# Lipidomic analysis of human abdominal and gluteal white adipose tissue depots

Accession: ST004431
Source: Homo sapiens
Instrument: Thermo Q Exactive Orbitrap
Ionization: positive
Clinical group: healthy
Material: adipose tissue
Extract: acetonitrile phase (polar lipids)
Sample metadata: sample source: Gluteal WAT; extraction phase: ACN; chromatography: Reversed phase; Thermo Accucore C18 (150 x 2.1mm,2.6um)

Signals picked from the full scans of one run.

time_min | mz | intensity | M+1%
29.73 | 566.5711 | 6.0e4 | -
29.73 | 585.4776 | 5.7e4 | -
29.73 | 518.8846 | 5.7e4 | -
29.73 | 726.6248 | 5.5e4 | -
29.73 | 300.2174 | 5.0e4 | -
29.78 | 586.5423 | 2.0e5 | -
29.78 | 571.4618 | 1.2e5 | -
29.78 | 425.3665 | 1.1e5 | -
29.78 | 898.7974 | 7.2e4 | -
29.78 | 633.8077 | 7.0e4 | -
29.78 | 701.7945 | 6.2e4 | -
29.78 | 297.2066 | 5.3e4 | -
29.82 | 324.2175 | 5.3e4 | -
29.87 | 904.7623 | 6.2e4 | -
29.87 | 696.5790 | 6.1e4 | -
29.91 | 803.5444 | 6.2e4 | -
29.91 | 325.2378 | 6.1e4 | -
29.91 | 272.2226 | 5.2e4 | -
29.95 | 432.3330 | 7.9e4 | -
29.95 | 614.9035 | 5.9e4 | -
29.95 | 353.9016 | 5.2e4 | -
30.00 | 265.1805 | 1.3e5 | -
30.00 | 385.1786 | 6.2e4 | -
30.04 | 469.3303 | 2.4e5 | 36
30.04 | 336.3114 | 1.1e5 | -
30.04 | 271.1158 | 7.7e4 | -
30.04 | 261.1491 | 6.8e4 | -
30.09 | 381.2257 | 9.9e4 | -
30.09 | 688.5228 | 6.9e4 | -
30.13 | 446.3482 | 5.7e4 | -
30.13 | 267.1209 | 5.5e4 | -
30.13 | 328.2570 | 5.3e4 | -
30.18 | 325.2006 | 6.4e4 | -
30.22 | 553.4609 | 1.5e5 | -
30.22 | 390.3225 | 5.8e4 | -
30.22 | 333.3352 | 5.6e4 | -
30.26 | 774.2742 | 5.7e4 | -
30.26 | 252.2042 | 5.6e4 | -
30.26 | 464.8954 | 5.4e4 | -
30.31 | 550.2191 | 9.4e4 | -
30.31 | 659.5143 | 5.7e4 | -
30.31 | 312.2534 | 5.5e4 | -
30.31 | 297.2065 | 5.4e4 | -
30.31 | 413.2383 | 4.8e4 | -
30.35 | 437.8763 | 3.2e5 | -
30.35 | 464.9126 | 9.2e4 | -
30.35 | 541.4518 | 8.3e4 | -
30.35 | 675.4161 | 6.9e4 | -
30.35 | 364.9315 | 5.1e4 | -
30.40 | 531.4094 | 6.9e4 | -
30.40 | 329.3612 | 6.2e4 | -
30.40 | 357.2040 | 5.8e4 | -
30.40 | 894.8106 | 5.6e4 | -
30.40 | 270.3161 | 5.3e4 | -
30.44 | 356.2892 | 5.7e4 | -
30.49 | 447.2795 | 3.3e5 | -
30.49 | 280.1631 | 2.4e5 | -
30.49 | 453.3265 | 1.9e5 | -
30.49 | 740.7665 | 8.5e4 | -
30.49 | 905.7610 | 7.1e4 | -
30.49 | 358.2010 | 5.7e4 | -
30.53 | 284.9619 | 2.9e5 | -
30.53 | 310.2375 | 6.5e4 | -
30.53 | 383.3164 | 6.4e4 | -
30.53 | 537.3960 | 6.0e4 | -
30.57 | 551.5045 | 1.3e5 | -
30.57 | 701.7950 | 7.1e4 | -
30.57 | 295.2127 | 6.9e4 | -
30.57 | 692.9184 | 6.3e4 | -
30.62 | 638.3098 | 6.1e4 | -
30.66 | 307.1906 | 6.9e4 | -
30.66 | 362.2265 | 6.3e4 | -
30.66 | 803.5449 | 6.2e4 | -
30.66 | 684.6134 | 5.7e4 | -
30.71 | 251.1633 | 9.7e4 | -
30.75 | 293.1966 | 1.4e5 | -
30.75 | 488.3595 | 8.1e4 | -
30.75 | 876.7388 | 8.0e4 | -
30.75 | 614.5729 | 6.8e4 | -
30.75 | 263.1648 | 6.6e4 | -
30.75 | 907.7823 | 6.4e4 | -
30.75 | 303.2900 | 6.3e4 | -
30.75 | 683.6031 | 6.2e4 | -
30.75 | 476.9049 | 6.0e4 | -
30.75 | 839.8431 | 5.9e4 | -
30.75 | 414.8505 | 5.8e4 | -
30.79 | 283.2638 | 1.9e5 | -
30.79 | 261.0774 | 1.7e5 | -
30.79 | 439.3834 | 1.5e5 | -
30.84 | 455.3145 | 1.7e5 | -
30.84 | 644.4957 | 1.2e5 | -
30.84 | 268.1995 | 1.1e5 | -
30.84 | 513.4204 | 1.0e5 | -
30.84 | 269.1750 | 7.2e4 | -
30.84 | 333.3350 | 5.7e4 | -
30.84 | 568.8944 | 5.7e4 | -
30.88 | 864.7664 | 2.6e5 | -
30.88 | 507.8606 | 8.5e4 | -
30.88 | 696.5794 | 5.6e4 | -
30.93 | 364.3428 | 1.1e5 | -
30.97 | 350.3272 | 1.6e5 | -
30.97 | 483.4099 | 1.5e5 | -
30.97 | 299.2223 | 7.7e4 | -
30.97 | 668.8767 | 6.3e4 | -
31.02 | 981.7763 | 6.4e4 | -
31.02 | 385.1789 | 6.3e4 | -
31.02 | 726.6252 | 5.6e4 | -
31.02 | 329.1597 | 5.4e4 | -
31.02 | 413.2387 | 5.2e4 | -
31.06 | 425.2159 | 3.0e5 | -
31.06 | 270.2798 | 1.5e5 | -
31.06 | 253.1805 | 1.2e5 | -
31.06 | 269.2482 | 1.1e5 | -
31.06 | 363.3113 | 8.9e4 | -
31.06 | 659.5148 | 5.5e4 | -
31.06 | 336.2388 | 5.1e4 | -
31.06 | 761.2219 | 4.9e4 | -
31.10 | 410.8573 | 5.1e5 | -
31.10 | 412.8542 | 3.4e5 | -
31.10 | 371.1020 | 8.4e4 | -
31.10 | 537.1678 | 6.8e4 | -
31.10 | 711.8241 | 6.2e4 | -
31.10 | 359.8596 | 5.6e4 | -
31.10 | 585.4781 | 5.2e4 | -
31.15 | 606.7885 | 1.2e5 | -
31.15 | 767.7854 | 8.4e4 | -
31.15 | 518.8845 | 8.2e4 | -
31.15 | 325.2930 | 5.7e4 | -
31.19 | 628.4997 | 1.2e5 | -
31.19 | 674.7759 | 1.0e5 | -
31.19 | 314.2779 | 9.0e4 | -
31.19 | 684.4905 | 6.1e4 | -
31.24 | 866.7812 | 2.0e5 | -
31.24 | 908.7920 | 7.7e4 | -
31.24 | 504.3212 | 5.7e4 | -
31.24 | 593.5999 | 5.6e4 | -
31.24 | 418.3497 | 5.3e4 | -
31.28 | 429.2621 | 1.8e5 | -
31.28 | 638.3101 | 7.4e4 | -
31.28 | 353.9016 | 6.5e4 | -
31.33 | 422.8827 | 5.4e5 | -
31.33 | 505.8643 | 2.7e5 | -
31.33 | 260.9495 | 8.9e4 | -
31.33 | 643.8363 | 7.7e4 | -
31.33 | 255.1960 | 6.2e4 | -
31.33 | 325.2377 | 5.2e4 | -
31.37 | 527.4359 | 1.5e5 | -
31.37 | 252.1893 | 1.2e5 | -
31.37 | 421.8894 | 1.1e5 | -
31.37 | 315.2537 | 1.0e5 | -
31.37 | 554.4635 | 8.0e4 | -
31.37 | 367.2467 | 7.1e4 | -
31.37 | 341.0944 | 6.8e4 | -
31.37 | 306.2433 | 6.3e4 | -
31.37 | 310.2375 | 5.9e4 | -
31.37 | 903.7611 | 5.8e4 | -
31.41 | 442.3024 | 2.1e5 | -
31.41 | 350.9879 | 2.0e5 | -
31.41 | 399.2516 | 1.8e5 | -
31.41 | 647.3850 | 1.2e5 | -
31.41 | 356.2896 | 6.0e4 | -
31.41 | 313.1628 | 5.3e4 | -
31.46 | 256.2641 | 1.8e5 | -
31.46 | 285.2987 | 8.7e4 | -
31.46 | 742.7633 | 8.7e4 | -
31.46 | 478.9284 | 8.3e4 | -
31.46 | 672.5269 | 8.3e4 | -
31.50 | 282.2798 | 6.8e4 | -
31.50 | 699.5976 | 6.3e4 | -
31.50 | 614.9036 | 5.6e4 | -
31.50 | 281.2118 | 5.3e4 | -
31.50 | 395.2781 | 5.3e4 | -
31.50 | 414.8509 | 5.2e4 | -
31.50 | 413.2386 | 5.1e4 | -
31.55 | 269.1369 | 6.6e4 | -
31.55 | 537.3964 | 5.9e4 | -
31.55 | 329.3614 | 5.7e4 | -
31.59 | 337.2166 | 8.3e4 | -
31.59 | 305.1731 | 6.8e4 | -
31.63 | 359.8595 | 5.2e4 | -
31.68 | 548.8296 | 2.6e5 | -
31.68 | 328.0122 | 1.4e5 | -
31.68 | 832.2425 | 6.5e4 | -
31.68 | 352.2468 | 6.5e4 | -
31.72 | 251.0008 | 2.6e5 | -
31.72 | 701.2562 | 7.3e4 | -
31.72 | 335.2566 | 7.1e4 | -
31.77 | 391.1081 | 1.7e5 | -
31.77 | 257.1906 | 1.2e5 | -
31.77 | 711.8240 | 7.2e4 | -
31.77 | 333.3352 | 7.1e4 | -
31.77 | 601.4721 | 6.6e4 | -
31.77 | 282.2798 | 5.9e4 | -
31.77 | 385.1787 | 5.3e4 | -
31.81 | 684.8047 | 2.0e5 | -
31.81 | 659.2888 | 1.8e5 | -
31.81 | 275.2588 | 1.7e5 | -
31.81 | 469.3941 | 1.1e5 | -
31.81 | 325.2929 | 6.2e4 | -
31.81 | 907.7813 | 6.1e4 | -
